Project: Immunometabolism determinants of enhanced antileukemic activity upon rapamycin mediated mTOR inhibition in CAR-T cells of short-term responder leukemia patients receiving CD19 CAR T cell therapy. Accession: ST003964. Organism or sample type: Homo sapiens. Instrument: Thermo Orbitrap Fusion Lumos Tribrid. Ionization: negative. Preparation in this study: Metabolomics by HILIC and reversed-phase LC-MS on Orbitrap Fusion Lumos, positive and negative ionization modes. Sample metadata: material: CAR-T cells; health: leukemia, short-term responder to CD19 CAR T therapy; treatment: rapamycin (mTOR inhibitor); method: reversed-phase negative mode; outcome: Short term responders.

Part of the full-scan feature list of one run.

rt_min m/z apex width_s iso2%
16.74 497.0242 1.2e6 91 -
16.77 112.9856 8.4e6 5 -
16.77 722.5126 9.6e5 24 -
16.80 316.9480 1.1e6 17 -
16.81 248.9604 1.4e6 20 -
16.90 328.9038 1.1e6 9 -
16.90 396.8911 7.8e5 7 -
16.91 260.9162 9.3e5 12 -
16.93 192.9288 3.4e6 11 40
16.94 146.9234 2.4e6 10 -
16.94 158.9786 2.1e6 8 16
16.94 340.8595 1.8e6 7 -
16.94 342.8549 1.4e6 7 -
16.94 148.9188 9.1e5 11 -
16.94 102.9336 8.2e5 10 -
16.96 173.9262 8.6e5 15 -
16.97 322.8869 1.4e6 7 -
16.98 174.9561 7.6e6 12 -
16.99 242.9435 1.1e6 15 -
17.09 747.5662 9.4e5 20 -
17.19 231.9317 1.2e6 40 -
17.45 116.9285 3.8e6 8 -
17.49 112.9856 2.7e6 4 -
17.75 145.9308 1.1e6 24 -
17.83 215.8685 2.3e6 66 60
17.88 146.9659 1.5e6 12 -
17.88 145.9309 1.2e6 4 -
17.90 243.8993 1.0e6 6 -
17.94 144.9235 9.3e5 14 -
17.97 197.8080 1.0e7 6 48
17.97 205.8398 4.0e6 10 93
17.97 209.8338 1.3e6 9 -
17.97 201.8021 1.1e6 6 -
17.97 255.8223 1.1e6 6 -
17.97 257.8193 1.0e6 6 -
17.98 116.9285 1.9e7 8 3
17.98 195.8112 8.6e6 6 -
17.98 117.9286 2.2e6 8 -
17.98 216.8538 1.2e6 6 -
17.99 115.9208 9.9e5 13 -
17.99 114.9342 9.6e5 8 -
17.99 134.8947 7.9e5 10 -
18.02 243.8993 8.3e5 4 -
18.25 145.9309 1.6e6 94 -
18.31 352.8537 9.0e5 64 -
18.37 225.8974 1.7e6 69 32
19.64 145.9309 7.7e5 20 -
